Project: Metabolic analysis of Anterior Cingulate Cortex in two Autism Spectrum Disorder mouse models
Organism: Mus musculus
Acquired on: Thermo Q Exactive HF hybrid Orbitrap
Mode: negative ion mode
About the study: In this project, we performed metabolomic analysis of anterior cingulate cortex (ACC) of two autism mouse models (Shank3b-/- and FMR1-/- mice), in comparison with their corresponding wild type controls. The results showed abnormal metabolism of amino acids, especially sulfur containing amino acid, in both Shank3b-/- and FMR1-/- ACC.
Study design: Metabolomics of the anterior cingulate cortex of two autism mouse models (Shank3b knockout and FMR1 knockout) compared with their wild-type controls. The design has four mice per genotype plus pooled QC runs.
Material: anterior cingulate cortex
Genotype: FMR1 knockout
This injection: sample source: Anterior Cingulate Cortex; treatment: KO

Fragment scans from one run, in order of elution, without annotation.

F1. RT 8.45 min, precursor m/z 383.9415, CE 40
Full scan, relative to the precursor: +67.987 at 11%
59.0140 [1000]
117.0634 [165]
207.9807 [209]
235.9753 [290]

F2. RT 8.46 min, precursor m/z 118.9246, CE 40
99.9260 [19]
101.9243 [90]
118.9247 [1000]

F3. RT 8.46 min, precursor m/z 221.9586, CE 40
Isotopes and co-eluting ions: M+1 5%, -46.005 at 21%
59.0141 [1000]
162.1415 [166]
177.9685 [477]

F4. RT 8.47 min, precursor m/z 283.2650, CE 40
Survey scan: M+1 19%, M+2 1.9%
283.1916 [6]
283.2650 [1000]
283.3429 [9]
283.3538 [10]

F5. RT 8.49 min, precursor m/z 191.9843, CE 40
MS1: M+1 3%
59.0140 [1000]
107.9268 [68]

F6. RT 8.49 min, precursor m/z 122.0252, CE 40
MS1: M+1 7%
59.0422 [79]
63.9420 [62]
66.0351 [500]
94.0303 [925]
122.0252 [1000]

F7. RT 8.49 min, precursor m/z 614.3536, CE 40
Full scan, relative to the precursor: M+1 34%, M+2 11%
56.9569 [206]
57.0566 [200]
145.0994 [243]
410.4337 [208]
584.3339 [333]
614.3549 [1000]

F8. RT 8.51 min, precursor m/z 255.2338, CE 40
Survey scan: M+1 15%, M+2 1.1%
255.2337 [1000]
255.3001 [14]

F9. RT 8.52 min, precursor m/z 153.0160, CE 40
72.1006 [58]
120.8963 [64]
133.0097 [1000]
137.8690 [62]
153.0155 [188]

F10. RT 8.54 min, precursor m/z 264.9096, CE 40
133.0091 [498]
142.9248 [1000]
152.8654 [212]
264.9107 [769]

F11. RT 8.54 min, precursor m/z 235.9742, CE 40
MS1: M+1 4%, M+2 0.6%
59.0140 [1000]
191.9846 [78]
208.9511 [29]
235.9742 [56]

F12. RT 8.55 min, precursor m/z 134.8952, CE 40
93.0352 [12]
99.9262 [56]
117.9200 [10]
134.8951 [1000]

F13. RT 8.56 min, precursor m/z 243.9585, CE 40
141.9286 [451]
142.9254 [1000]
211.7534 [95]
243.9588 [433]

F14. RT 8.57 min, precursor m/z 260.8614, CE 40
120.0311 [126]
129.0214 [269]
130.0176 [1000]
131.0145 [267]
142.9255 [461]
217.0349 [168]
242.8498 [151]
260.8623 [320]

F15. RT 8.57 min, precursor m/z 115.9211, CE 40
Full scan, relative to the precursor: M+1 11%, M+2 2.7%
99.9261 [406]
100.9262 [10]
115.9210 [1000]

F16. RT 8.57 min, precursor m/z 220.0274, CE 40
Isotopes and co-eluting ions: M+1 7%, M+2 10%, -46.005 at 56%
89.0028 [86]
109.8837 [75]
140.1614 [80]
143.9258 [116]
220.0275 [1000]

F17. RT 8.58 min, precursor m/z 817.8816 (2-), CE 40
114.9029 [195]
131.1871 [197]
170.4659 [183]
202.9665 [216]
221.2004 [214]
243.0346 [196]
596.4005 [288]
795.8670 [470]
796.3651 [220]
809.3731 [339]
817.8813 [1000]
1203.3304 [231]
1342.7917 [235]

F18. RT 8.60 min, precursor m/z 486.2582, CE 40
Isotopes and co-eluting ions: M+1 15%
118.8614 [405]
202.2076 [431]
249.7261 [395]
264.7382 [439]
456.2442 [911]
486.2583 [1000]

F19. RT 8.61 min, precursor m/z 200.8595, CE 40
59.0140 [119]
99.9261 [1000]
100.9261 [36]
200.8597 [671]

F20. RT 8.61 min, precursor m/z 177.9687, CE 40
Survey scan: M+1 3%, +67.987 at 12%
59.0140 [1000]
90.9236 [43]
91.9213 [26]
91.9319 [33]
151.9533 [33]

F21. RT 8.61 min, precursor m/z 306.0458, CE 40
82.0445 [1000]
174.0240 [855]
215.2121 [951]
217.8773 [804]
242.8391 [959]
250.1474 [828]
301.7620 [882]

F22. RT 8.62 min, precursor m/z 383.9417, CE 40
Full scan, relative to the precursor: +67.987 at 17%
59.0140 [1000]
204.0906 [174]
207.9797 [275]
235.9750 [349]
302.2750 [336]
302.3142 [312]

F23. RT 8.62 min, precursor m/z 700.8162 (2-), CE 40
101.7626 [512]
128.0355 [649]
164.0101 [498]
175.6643 [565]
211.5586 [516]
242.6575 [563]
303.4252 [593]
643.9309 [549]
683.2678 [627]
700.8168 [1000]
961.3616 [612]

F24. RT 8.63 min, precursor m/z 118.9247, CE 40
99.9259 [26]
101.9242 [72]
101.9307 [14]
118.9247 [1000]

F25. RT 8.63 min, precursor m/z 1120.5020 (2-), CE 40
194.6382 [222]
284.1985 [234]
291.1539 [269]
650.3193 [316]
670.3594 [257]
1067.4690 [262]
1088.9730 [359]
1110.9769 [759]
1111.4839 [1000]
1111.9833 [433]
1120.4902 [954]

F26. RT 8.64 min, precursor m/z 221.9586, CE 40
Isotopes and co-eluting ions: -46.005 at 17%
51.8345 [171]
55.3440 [168]
59.0140 [1000]
64.1279 [171]
65.6325 [180]
177.9678 [599]

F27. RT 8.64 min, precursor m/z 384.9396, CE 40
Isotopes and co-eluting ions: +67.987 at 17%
50.7433 [218]
59.0141 [1000]
69.2906 [265]
149.4616 [248]
207.9795 [395]
253.3906 [249]

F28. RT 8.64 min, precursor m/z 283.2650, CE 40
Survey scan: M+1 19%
283.1877 [12]
283.2649 [1000]

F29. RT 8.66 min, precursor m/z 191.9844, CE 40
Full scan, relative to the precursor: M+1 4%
59.0140 [1000]
69.0608 [21]
107.9270 [54]
129.9107 [20]
158.9376 [22]

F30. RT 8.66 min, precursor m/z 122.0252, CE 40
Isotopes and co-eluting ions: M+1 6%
54.0508 [95]
66.0351 [427]
94.0302 [1000]
122.0252 [841]

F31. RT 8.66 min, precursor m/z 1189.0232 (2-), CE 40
169.0528 [182]
199.8620 [242]
434.8960 [239]
1180.0205 [367]
1180.5029 [343]
1189.0298 [1000]
1316.0389 [330]
1926.2346 [258]

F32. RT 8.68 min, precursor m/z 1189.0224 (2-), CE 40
184.0736 [170]
210.9023 [142]
407.4354 [211]
474.5703 [148]
938.0444 [157]
1018.1039 [187]
1169.1449 [247]
1171.5291 [245]
1180.0153 [504]
1180.5249 [873]
1181.0139 [694]
1189.0292 [1000]
1280.3779 [204]

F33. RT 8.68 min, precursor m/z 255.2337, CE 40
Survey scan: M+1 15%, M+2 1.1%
255.2337 [1000]
255.2994 [13]

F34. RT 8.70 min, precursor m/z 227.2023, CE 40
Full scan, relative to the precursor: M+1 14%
163.0771 [101]
227.2019 [1000]

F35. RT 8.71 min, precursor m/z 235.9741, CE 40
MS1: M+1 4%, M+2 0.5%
59.0140 [1000]
191.9846 [80]
208.9507 [29]
235.9741 [51]

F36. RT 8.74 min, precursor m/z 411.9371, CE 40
53.8515 [335]
56.7810 [298]
59.0141 [1000]
64.4899 [353]
78.3357 [374]
84.5496 [374]
199.0589 [374]
235.9740 [525]

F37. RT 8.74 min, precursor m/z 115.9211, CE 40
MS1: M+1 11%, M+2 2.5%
99.9261 [401]
100.9264 [9]
115.9210 [1000]

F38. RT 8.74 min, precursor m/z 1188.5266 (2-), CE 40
166.0627 [245]
169.7417 [212]
169.7632 [232]
249.0820 [324]
282.6104 [239]
291.0751 [326]
1180.0267 [752]
1180.5123 [737]
1188.5272 [1000]

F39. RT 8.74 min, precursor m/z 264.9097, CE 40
133.0099 [449]
142.9256 [1000]
220.9033 [268]
264.9104 [828]

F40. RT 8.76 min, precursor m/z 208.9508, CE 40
59.0139 [536]
85.0868 [236]
107.9269 [389]
178.9107 [1000]
208.9505 [724]
